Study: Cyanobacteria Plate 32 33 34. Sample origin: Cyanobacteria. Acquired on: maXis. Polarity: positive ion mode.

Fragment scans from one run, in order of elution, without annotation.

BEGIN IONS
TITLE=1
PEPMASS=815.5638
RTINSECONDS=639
815.565 100
813.612 7
813.545 6
812.630 9
811.616 5
534.257 5
325.259 3
324.259 5
323.255 5
207.134 5
END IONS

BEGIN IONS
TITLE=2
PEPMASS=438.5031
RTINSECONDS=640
438.502 100
436.350 3
END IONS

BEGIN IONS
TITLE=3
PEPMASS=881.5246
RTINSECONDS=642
881.524 100
879.593 8
780.455 10
779.452 5
683.362 7
595.348 11
493.293 8
397.180 8
310.168 6
309.165 10
END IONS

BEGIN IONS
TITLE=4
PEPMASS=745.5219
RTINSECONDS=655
745.523 100
743.551 9
743.504 7
742.576 7
741.584 6
491.285 5
254.223 7
253.218 12
END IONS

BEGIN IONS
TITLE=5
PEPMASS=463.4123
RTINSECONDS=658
463.416 100
461.413 18
460.411 18
376.162 20
242.283 18
END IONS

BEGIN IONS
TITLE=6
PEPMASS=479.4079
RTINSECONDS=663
479.408 100
477.301 4
464.518 5
282.316 6
258.278 6
256.303 6
254.285 9
242.287 5
240.268 8
226.254 4
END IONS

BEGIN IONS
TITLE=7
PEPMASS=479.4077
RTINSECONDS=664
479.407 100
477.426 2
464.515 6
443.502 3
258.284 2
254.282 4
250.255 3
242.284 2
226.253 2
121.099 3
END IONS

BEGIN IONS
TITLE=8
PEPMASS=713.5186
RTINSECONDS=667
713.517 100
711.501 6
710.609 8
319.227 10
268.120 9
123.086 5
END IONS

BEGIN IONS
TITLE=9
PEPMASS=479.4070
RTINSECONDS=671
479.406 100
282.317 41
258.277 28
257.302 27
254.287 35
242.285 24
END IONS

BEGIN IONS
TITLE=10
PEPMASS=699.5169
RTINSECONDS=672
699.515 100
697.562 8
697.513 7
448.277 13
447.274 57
254.097 11
172.098 9
END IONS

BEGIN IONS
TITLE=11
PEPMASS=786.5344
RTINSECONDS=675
784.583 4
664.454 3
663.458 4
551.340 4
496.275 3
126.082 7
125.086 14
124.087 100
123.093 12
END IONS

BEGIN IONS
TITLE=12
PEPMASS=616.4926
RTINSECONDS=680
616.492 100
614.512 13
614.426 5
488.386 4
448.353 4
433.348 5
404.313 4
403.332 3
402.337 4
191.068 4
END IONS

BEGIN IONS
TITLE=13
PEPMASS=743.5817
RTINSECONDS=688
743.580 49
741.494 11
740.716 7
740.626 6
740.570 7
277.218 8
256.234 23
255.231 100
233.188 8
227.202 6
END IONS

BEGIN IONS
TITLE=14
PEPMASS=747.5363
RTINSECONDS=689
747.537 100
745.568 3
744.581 2
743.579 5
710.373 2
544.472 3
256.234 7
255.230 13
186.111 2
END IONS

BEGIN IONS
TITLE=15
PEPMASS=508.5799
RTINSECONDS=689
508.579 100
493.474 6
492.475 12
490.459 4
469.357 8
268.263 4
262.251 4
251.250 6
250.252 31
END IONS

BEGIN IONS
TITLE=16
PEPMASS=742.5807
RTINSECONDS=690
742.579 70
740.629 7
739.579 7
739.484 10
256.236 27
255.231 100
233.189 12
END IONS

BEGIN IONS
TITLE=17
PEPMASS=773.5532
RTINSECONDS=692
773.554 100
771.629 3
771.548 3
770.515 3
769.599 5
546.481 3
283.253 2
281.248 4
134.096 3
111.089 4
END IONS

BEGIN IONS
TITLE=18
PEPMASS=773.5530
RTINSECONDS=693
773.554 100
771.596 3
771.556 2
770.605 2
769.594 3
282.251 3
281.249 6
234.196 1
112.096 3
111.091 2
END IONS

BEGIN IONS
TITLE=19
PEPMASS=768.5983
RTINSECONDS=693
768.599 89
766.583 6
283.252 8
282.250 26
281.248 100
278.221 6
277.213 9
233.191 10
165.089 6
147.082 10
END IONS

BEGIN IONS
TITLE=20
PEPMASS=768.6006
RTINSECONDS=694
768.602 44
765.541 5
494.586 4
283.256 4
282.251 17
281.248 100
277.214 11
233.191 11
219.212 4
147.116 5
END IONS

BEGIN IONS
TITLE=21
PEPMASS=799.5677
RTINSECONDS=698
799.568 100
796.608 4
576.420 4
535.432 4
522.607 4
308.263 6
307.265 5
269.248 4
109.100 3
END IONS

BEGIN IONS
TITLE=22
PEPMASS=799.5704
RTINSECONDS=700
799.570 100
797.622 4
796.611 7
795.621 3
373.281 3
309.272 4
308.263 5
307.262 3
269.243 3
137.105 3
END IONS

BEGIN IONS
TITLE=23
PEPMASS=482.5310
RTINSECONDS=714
482.532 100
480.548 80
296.333 10
284.299 8
282.318 9
256.299 7
255.102 8
254.284 9
254.104 9
172.096 19
END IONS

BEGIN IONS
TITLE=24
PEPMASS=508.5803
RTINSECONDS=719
508.581 100
492.547 5
492.476 5
475.470 5
469.379 14
265.269 5
264.271 20
256.296 7
252.269 6
236.238 7
END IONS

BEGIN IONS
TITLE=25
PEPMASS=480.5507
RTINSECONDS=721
480.550 100
465.526 5
464.518 9
254.287 13
END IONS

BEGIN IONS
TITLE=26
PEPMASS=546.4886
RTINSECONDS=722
546.488 100
531.499 2
530.507 2
END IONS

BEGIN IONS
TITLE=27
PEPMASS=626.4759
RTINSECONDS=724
624.029 5
623.467 13
623.370 6
560.498 14
559.492 30
558.489 100
END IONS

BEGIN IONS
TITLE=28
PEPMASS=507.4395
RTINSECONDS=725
507.441 100
505.442 8
469.380 10
264.272 12
256.294 12
END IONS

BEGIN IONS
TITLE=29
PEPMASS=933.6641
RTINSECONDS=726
933.669 100
931.568 19
929.706 11
928.709 8
857.524 12
654.286 7
480.249 8
465.229 7
310.284 17
309.280 23
END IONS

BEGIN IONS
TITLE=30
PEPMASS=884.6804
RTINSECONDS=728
884.685 52
825.538 12
610.287 8
609.276 13
593.281 7
310.284 27
309.279 100
277.218 20
233.192 20
121.066 9
END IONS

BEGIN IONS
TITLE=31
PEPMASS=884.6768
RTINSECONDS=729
884.678 35
881.616 4
609.275 4
593.236 4
311.288 4
310.281 15
309.278 100
277.218 9
233.190 17
165.091 5
END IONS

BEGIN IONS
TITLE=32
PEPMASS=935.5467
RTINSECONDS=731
935.548 100
933.657 14
580.260 15
579.255 25
551.253 13
535.264 12
534.260 19
504.247 12
503.244 19
465.221 13
END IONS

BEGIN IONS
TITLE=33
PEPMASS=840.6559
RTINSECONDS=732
840.654 44
838.720 3
311.287 3
310.281 25
309.279 100
278.213 3
277.213 10
233.191 3
165.092 6
121.064 5
END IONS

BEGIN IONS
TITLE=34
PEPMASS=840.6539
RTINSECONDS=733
840.654 49
838.549 3
353.307 5
311.285 4
310.281 28
309.278 100
278.220 3
277.219 6
234.191 5
233.187 14
END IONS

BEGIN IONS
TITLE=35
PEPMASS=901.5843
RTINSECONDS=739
901.585 95
625.272 38
624.291 38
623.285 100
622.278 48
566.254 21
565.250 34
561.251 35
538.255 28
537.251 18
END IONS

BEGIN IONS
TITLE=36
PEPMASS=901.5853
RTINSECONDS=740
901.585 100
625.271 41
624.289 53
623.286 77
622.277 54
607.257 21
565.246 29
561.247 31
538.257 35
537.254 17
END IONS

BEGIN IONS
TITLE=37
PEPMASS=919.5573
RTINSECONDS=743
919.559 100
651.279 19
604.266 20
578.288 20
563.265 25
536.244 23
535.262 16
507.267 17
506.265 26
503.242 19
END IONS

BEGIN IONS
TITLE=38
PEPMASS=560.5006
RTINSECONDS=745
560.499 100
558.484 66
544.509 6
END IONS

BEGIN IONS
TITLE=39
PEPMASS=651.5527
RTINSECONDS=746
651.552 100
649.528 6
585.504 3
END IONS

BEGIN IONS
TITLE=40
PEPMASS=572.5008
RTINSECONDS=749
572.500 100
569.380 5
505.461 5
END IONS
